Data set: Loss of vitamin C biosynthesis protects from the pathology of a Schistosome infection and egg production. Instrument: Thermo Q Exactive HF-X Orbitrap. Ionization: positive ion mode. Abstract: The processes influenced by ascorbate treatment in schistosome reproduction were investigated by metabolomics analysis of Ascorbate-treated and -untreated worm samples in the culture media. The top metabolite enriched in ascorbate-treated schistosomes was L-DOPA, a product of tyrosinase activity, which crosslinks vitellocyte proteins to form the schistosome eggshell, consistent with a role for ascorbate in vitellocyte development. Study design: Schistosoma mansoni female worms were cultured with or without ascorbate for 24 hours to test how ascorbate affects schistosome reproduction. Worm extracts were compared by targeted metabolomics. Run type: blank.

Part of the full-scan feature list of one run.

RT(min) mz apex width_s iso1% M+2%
2.90 104.070 1.6e6 44 5 -
2.92 118.086 2.2e7 24 - -
2.98 88.076 3.7e6 16 - -
2.98 178.122 2.7e6 10 - -
2.99 118.122 2.7e6 18 - -
2.99 79.990 1.9e6 5 - -
3.07 166.086 2.7e6 10 - -
3.07 118.122 2.6e6 10 - -
3.07 79.990 1.7e6 5 - -
3.11 178.122 2.4e6 8 - -
3.17 214.253 1.4e7 16 9 1
3.17 79.990 2.0e6 6 - -
3.20 105.042 1.6e6 36 - -
3.26 355.063 3.0e6 16 19 5
3.26 166.086 2.8e6 19 - -
3.26 186.221 1.6e6 14 11 -
3.28 272.294 1.3e7 18 9 1
3.28 250.050 1.7e6 46 - -
3.38 74.096 5.1e6 9 - -
3.38 156.042 2.7e6 5 - -
3.38 79.990 2.6e6 13 - -
3.38 104.107 1.7e6 5 - -
3.39 244.263 1.6e7 15 10 1
3.47 83.060 5.4e6 14 - -
3.51 332.330 5.9e6 21 15 -
3.51 178.122 4.6e6 56 - -
3.51 247.166 1.7e6 30 - -
3.51 302.195 1.7e6 22 12 -
3.57 203.183 2.8e6 6 - -
3.61 102.091 1.9e6 7 - -
3.62 284.331 1.8e7 22 13 1
3.62 304.299 3.6e6 23 - -
3.62 253.190 2.4e6 14 11 -
3.68 118.122 8.8e6 10 - -
3.74 102.091 4.8e6 8 4 -
3.76 202.180 1.6e8 15 12 -
3.76 83.060 6.8e6 20 - -
3.76 246.186 2.5e6 13 10 -
3.80 202.184 1.6e6 8 - -
3.82 86.096 2.0e6 18 - -
3.89 118.122 1.3e7 5 - -
3.89 171.149 1.7e6 15 - -
3.91 239.175 1.7e7 8 7 1
3.91 86.096 2.4e6 13 5 -
3.91 132.102 2.2e6 6 - -
3.93 150.112 1.3e7 3 3 -
3.93 118.122 1.1e7 3 - -
3.95 114.066 1.8e6 7 - -
4.03 118.086 1.4e7 37 - -
4.03 83.060 6.5e6 17 - -
4.03 114.066 4.3e6 5 - -
4.03 86.096 1.7e6 7 - -
4.09 206.117 1.9e7 14 9 -
4.09 118.086 1.3e7 8 - -
4.12 74.096 4.0e6 6 - -
4.16 134.117 1.6e7 20 - -
4.16 74.096 4.4e6 9 - -
4.16 86.096 1.8e6 13 - -
4.22 114.066 9.6e6 14 2 -
4.22 83.060 6.4e6 7 - -
4.22 74.096 5.6e6 8 - -
4.34 118.086 9.8e6 8 - -
4.34 83.060 5.3e6 6 - -
4.36 114.066 1.1e7 9 - -
4.36 95.060 1.9e6 65 - -
4.38 74.096 6.2e6 7 - -
4.53 83.060 5.9e6 14 - -
4.57 74.096 7.0e6 13 - -
4.61 83.060 5.2e6 6 - -
4.67 74.096 8.1e6 5 3 -
4.67 132.102 6.7e6 6 - -
4.71 83.060 5.9e6 6 - -
4.73 74.096 8.4e6 5 - -
4.73 170.129 4.6e6 27 - -
4.74 74.096 5.9e6 6 - -
4.74 83.060 4.8e6 5 - -
4.78 74.096 6.5e6 12 - -
4.90 118.086 1.7e7 10 - -
4.90 134.117 2.6e6 5 3 -
4.92 86.096 3.0e6 10 - -
4.96 120.081 1.9e7 7 5 -
4.96 132.102 1.9e7 8 - -
4.98 166.086 3.5e7 13 5 -
4.98 118.086 2.2e7 6 - -
4.98 83.060 6.5e6 6 - -
4.98 103.054 2.0e6 10 7 -
4.98 170.128 1.9e6 8 - -
5.00 120.081 2.1e7 8 4 -
5.09 118.086 3.4e7 8 - -
5.09 86.096 8.4e6 10 - -
5.17 132.102 4.0e7 5 - -
5.17 83.060 6.1e6 12 - -
5.19 86.096 1.5e7 6 - -
5.23 86.096 1.5e7 5 - -
5.25 86.096 1.7e7 7 - -
5.26 132.102 5.3e7 16 5 -
5.30 165.051 6.5e6 26 3 8
5.30 181.028 5.3e6 25 - -
5.40 118.086 5.1e7 22 - -
5.40 274.902 1.8e6 13 - -
5.40 258.929 1.6e6 13 - -
5.42 150.058 2.4e7 6 3 2
5.42 86.096 1.8e7 10 - -
5.42 133.031 3.7e6 6 5 5
5.47 86.096 1.7e7 5 4 -
5.47 140.959 1.7e6 13 - -
5.51 212.095 4.7e7 14 5 2
5.51 86.096 1.7e7 8 4 -
5.51 353.116 1.3e7 7 11 3
5.51 309.126 1.9e6 8 - -
5.51 213.098 1.6e6 13 6 -
5.55 165.050 4.0e6 12 - -
5.57 181.028 4.3e6 17 - -
5.59 539.116 2.2e6 9 18 74
5.61 239.109 5.6e6 5 - -
5.63 239.098 3.6e6 8 - -
5.66 277.061 4.7e7 10 6 4
5.66 261.088 4.5e7 11 6 3
5.66 499.185 2.3e7 11 15 6
5.66 297.158 2.2e7 8 7 4
5.66 737.284 8.6e6 11 36 -
5.66 239.098 6.7e6 8 27 -
5.68 515.160 6.1e6 11 22 14
5.68 239.100 4.6e6 7 27 -
5.68 302.113 2.5e6 11 - -
5.70 240.106 4.3e6 11 - -
5.70 975.383 2.7e6 10 42 28
5.72 239.106 1.1e9 11 8 4
5.72 477.204 1.4e8 11 14 5
5.72 715.301 4.7e6 10 25 7
5.72 131.117 2.0e6 14 - -
5.74 118.086 3.0e7 8 - -
5.78 450.192 4.3e6 7 13 -
5.80 116.070 1.8e7 3 - -
5.80 83.060 5.8e6 31 - -
5.83 188.070 3.7e6 9 8 -
5.83 205.097 3.3e6 11 8 -
5.83 132.102 3.1e6 8 - -
5.85 182.081 1.6e6 5 - -
5.89 212.095 1.0e8 11 6 2
5.89 122.081 8.3e6 11 2 8
5.89 72.081 2.7e6 19 - -
5.89 171.112 2.0e6 16 - -
5.89 88.076 1.9e6 39 - -
5.91 116.071 1.2e8 8 - -
5.91 118.086 4.0e7 7 - -
5.91 104.070 6.8e6 17 2 -
5.91 70.065 6.4e6 8 - -
5.93 354.168 1.8e6 14 - -
5.99 116.071 1.4e8 6 - -
6.03 132.101 1.8e6 16 - -
6.04 171.112 1.6e6 6 - -
6.06 118.086 4.5e7 13 3 -
6.06 70.065 8.6e6 6 - -
6.06 129.102 3.8e6 9 3 -
6.06 182.081 3.6e6 18 - -
6.08 116.071 2.0e8 13 - -
6.08 95.060 2.8e6 15 - -
6.12 72.081 4.3e6 23 3 -
6.16 83.060 4.6e6 10 - -
6.18 117.074 9.8e6 7 2 -
6.18 70.065 9.0e6 10 3 -
6.20 116.073 2.2e6 9 - -
6.22 70.065 8.8e6 7 - -
6.24 116.071 1.9e8 7 0 -
6.24 118.086 3.2e7 5 - -
6.25 117.074 1.0e7 9 - -
6.29 116.071 2.0e8 11 0 -
6.29 130.159 5.5e7 3 5 -
6.29 118.086 3.9e7 18 - -
6.33 130.159 6.2e7 6 5 -
6.35 134.117 1.8e7 7 3 -
6.37 113.107 4.7e6 3 - -
6.37 185.164 3.1e6 6 8 -
6.37 354.168 2.7e6 9 - -
6.37 199.180 1.9e6 7 8 -
6.39 239.106 8.6e7 15 6 2
6.39 250.050 1.9e6 28 - -
6.39 184.169 1.7e6 7 9 14
6.41 297.158 5.8e6 10 6 3
6.41 83.060 4.8e6 24 - -
6.41 477.203 2.2e6 7 11 7
6.43 277.061 2.1e7 10 4 4
6.43 261.087 1.4e7 11 5 -
6.43 499.185 1.6e6 9 19 -
6.45 178.122 2.5e6 7 12 -
6.47 118.122 4.3e8 6 0 -
6.48 119.126 2.6e7 6 1 -
6.48 100.112 1.8e7 5 3 -
6.50 118.123 2.8e8 5 0 -
6.50 113.107 1.3e8 8 0 -
6.50 200.164 1.6e7 5 7 -
6.52 158.154 1.7e7 7 5 -
6.52 114.110 7.0e6 8 - -
6.56 170.128 1.9e6 5 - -
6.60 113.107 5.1e7 5 - -
6.60 118.086 1.5e7 16 - -
6.60 165.051 1.0e7 16 2 7
6.60 74.096 6.4e6 5 - -
6.62 181.028 1.1e7 15 3 -
6.64 162.112 4.1e6 10 3 -
6.64 104.992 1.6e6 6 - -
6.68 74.096 1.3e7 6 3 -
6.70 182.081 1.1e7 9 4 -
6.70 122.081 1.1e7 3 - -
6.70 136.075 1.9e6 9 4 -
6.73 83.060 4.9e6 15 - -
6.73 88.076 1.6e6 9 - -
6.77 122.081 5.7e7 5 - -
6.79 104.070 4.6e6 7 2 -
6.79 95.060 1.6e6 12 - -
6.85 122.081 1.0e8 8 3 -
6.85 83.060 5.1e6 6 - -
6.89 104.071 4.7e6 16 - -
6.91 104.107 2.7e7 6 - -
6.95 118.086 1.4e7 6 - -
6.95 88.076 1.7e6 15 - -
6.98 104.107 3.2e7 7 - -
7.04 104.107 4.8e7 7 0 -
7.04 105.110 1.9e6 23 - -
7.04 88.076 1.7e6 6 - -
7.08 166.053 2.0e6 6 - -
7.10 132.077 6.3e6 3 - -
7.10 90.055 2.1e6 6 - -
7.12 203.052 1.9e6 9 - -
7.14 104.107 3.6e7 5 - -
7.14 122.081 2.6e7 8 - -
7.16 95.060 4.1e6 26 - -
7.16 252.143 1.6e6 8 6 -
7.16 112.087 1.6e6 28 5 -
7.18 104.107 4.0e7 14 - -
7.19 118.086 3.3e7 6 12 -
7.21 90.055 5.0e6 7 - -
7.21 111.091 3.2e6 8 4 2
7.23 118.086 8.0e7 8 5 -
7.23 132.077 4.1e7 8 - -
7.25 129.066 1.7e6 7 - -
7.27 84.044 2.7e6 6 - -
7.29 95.060 3.1e6 7 - -
7.31 132.077 5.6e7 10 2 -
7.33 147.076 3.3e7 3 2 -
7.35 90.055 1.1e7 10 - -
7.35 169.058 4.4e6 5 4 -
7.37 120.065 1.7e7 11 2 -
7.37 234.077 5.4e6 13 4 3
7.37 250.050 5.4e6 13 5 6
7.37 203.052 2.1e6 11 - -
7.39 129.066 3.4e6 10 - -
7.39 185.032 2.7e6 9 - -
7.39 102.055 2.3e6 10 4 -
7.40 169.058 7.3e6 7 2 -
7.42 118.086 6.1e7 5 3 -
7.44 147.076 5.6e7 10 - -
7.44 90.055 1.3e7 13 - -
7.44 83.060 5.6e6 29 - -
7.44 95.060 3.2e6 6 - -
7.46 106.086 2.5e6 5 - -
7.48 118.086 3.7e7 7 - -
7.48 130.050 3.2e7 13 - -
7.48 122.081 9.5e6 14 - -
7.56 88.076 2.5e6 76 - -
7.58 84.044 1.6e7 5 - -
7.58 116.070 1.7e6 17 - -
7.61 169.058 3.2e6 5 - -
7.63 130.050 1.1e8 13 3 -
7.63 84.044 3.6e7 6 3 -
7.63 106.086 9.3e6 13 - -
7.63 83.060 4.3e6 6 - -
7.65 147.076 2.1e8 10 5 -
7.65 171.076 1.8e6 9 8 -
7.67 130.050 8.6e7 5 4 -
7.67 84.044 2.9e7 5 4 -
7.67 169.058 6.2e6 5 4 -
7.67 185.032 4.1e6 6 3 4
7.67 191.040 2.7e6 9 - -
7.69 90.055 1.4e7 10 2 -
7.71 118.086 3.4e7 5 - -
7.71 84.044 3.1e7 6 - -
7.77 90.055 1.6e7 7 2 -
7.77 84.044 1.3e7 5 - -
7.77 133.060 2.0e6 5 - -
7.80 118.086 6.6e7 6 4 -
7.80 83.060 4.8e6 13 - -
7.80 104.070 3.3e6 20 - -
7.84 118.086 2.5e7 5 9 -
7.84 133.061 3.1e6 6 - -
7.86 245.113 1.9e6 7 7 -
7.88 148.060 1.4e7 9 2 -
7.90 118.086 7.0e7 5 5 -
7.90 104.107 7.6e6 5 - -
7.90 74.096 2.2e6 40 - -
7.90 116.070 2.0e6 12 - -
7.90 111.091 1.6e6 5 - -
7.94 76.039 1.9e6 13 - -
7.96 83.060 4.6e6 15 - -
7.96 95.060 3.8e6 31 - -
7.96 194.102 2.0e6 12 5 -
7.98 106.050 5.1e6 8 1 1
8.02 116.070 2.0e6 53 5 3
8.06 118.086 4.7e7 7 - -
8.06 122.081 1.2e7 14 - -
8.15 118.086 4.4e7 8 - -
8.15 104.107 5.7e6 5 - -
8.15 90.091 3.2e6 3 - -
8.15 74.096 2.8e6 9 - -
8.17 148.060 1.7e7 5 - -
8.17 245.113 4.6e6 7 6 -
8.21 118.086 1.0e8 5 5 -
8.21 122.081 1.3e7 6 2 3
8.21 95.060 4.4e6 5 3 -
8.21 111.092 3.0e6 5 - -
8.21 136.061 2.0e6 8 - -
8.23 148.060 3.1e7 5 3 -
8.23 212.095 2.0e7 44 4 -
8.23 90.091 7.8e6 5 - -
8.23 84.044 6.2e6 6 2 -
8.23 83.060 5.3e6 15 - -
8.23 104.070 3.0e6 44 - -
8.27 122.081 1.1e7 5 2 -
8.36 122.081 1.3e7 10 - -
8.36 95.060 4.4e6 8 - -
8.38 134.045 1.8e6 7 - -
8.40 90.091 1.6e7 6 3 -
8.48 90.091 1.6e7 5 - -
8.48 122.081 1.0e7 9 - -
8.50 90.091 1.5e7 10 - -
8.52 83.060 3.3e6 5 - -
8.54 90.091 1.1e7 5 - -
8.58 83.060 4.6e6 15 - -
8.58 95.060 3.8e6 5 - -
8.60 90.091 1.1e7 5 - -
8.64 122.081 1.0e7 12 - -
8.64 90.091 1.0e7 14 - -
8.65 88.076 2.5e6 23 - -
8.65 74.096 1.8e6 10 - -
8.69 118.086 1.3e7 14 - -
8.75 156.077 6.0e6 31 - -
8.81 118.086 1.7e7 13 - -
8.81 122.081 1.3e7 14 - -
8.81 95.060 4.8e6 9 - -
8.81 88.076 2.7e6 17 - -
8.81 112.087 2.5e6 77 - -
8.81 74.096 2.0e6 7 - -
8.81 110.071 1.8e6 63 - -
8.83 95.060 3.3e6 3 - -
8.91 95.060 2.6e6 8 - -
8.92 104.070 1.9e6 5 - -
8.98 122.081 8.9e6 13 - -
9.00 104.070 2.2e6 26 - -
9.00 74.096 1.9e6 13 - -
9.06 118.086 1.2e7 19 - -
9.06 156.077 7.8e6 30 - -
9.06 88.076 2.4e6 9 - -
9.14 83.060 3.5e6 9 - -
9.16 74.096 1.9e6 9 - -
9.18 83.060 4.1e6 17 - -
9.21 171.149 1.6e6 87 - -
9.23 122.081 7.8e6 9 - -
9.27 83.060 4.2e6 10 - -
9.37 118.086 1.2e7 5 - -
9.37 95.060 3.5e6 9 - -
9.37 74.096 2.0e6 7 - -
9.39 122.081 6.5e6 15 - -
9.43 74.096 1.8e6 25 - -
9.45 118.086 1.1e7 10 - -
9.45 83.060 4.4e6 7 - -
9.45 104.070 1.6e6 5 - -
9.49 83.060 3.7e6 14 - -
9.56 118.086 7.1e6 6 - -
9.56 122.081 3.2e6 8 - -
9.62 95.060 2.8e6 4 - -
9.68 95.060 2.9e6 22 - -
9.78 118.086 1.0e7 7 - -
9.86 122.081 4.0e6 12 - -
9.88 83.060 2.5e6 4 - -
9.97 118.086 1.2e7 15 - -
9.97 83.060 3.3e6 14 - -
10.01 118.086 7.5e6 6 - -
10.11 122.081 3.3e6 5 - -
10.11 95.060 2.4e6 12 - -
10.19 95.060 4.8e6 7 - -
10.19 74.096 2.5e6 19 - -
10.21 104.070 2.1e6 9 - -
10.25 110.071 2.4e6 9 3 -
10.27 118.086 1.8e7 3 8 -
10.29 118.086 3.7e7 7 4 -
10.30 212.095 1.3e7 10 - -
10.30 122.081 8.9e6 12 - -
10.30 95.060 5.7e6 8 - -
10.30 112.087 2.7e6 12 - -
10.34 118.086 2.2e7 5 - -
10.34 156.077 1.2e7 19 4 -
10.34 95.060 5.6e6 6 - -
10.36 74.096 2.4e6 14 - -
10.40 83.060 4.1e6 14 - -
10.40 88.076 2.9e6 22 - -
10.40 104.070 2.4e6 60 - -
10.42 95.060 5.3e6 7 - -
10.48 212.095 2.0e7 19 - -
10.48 293.098 8.5e6 6 4 -
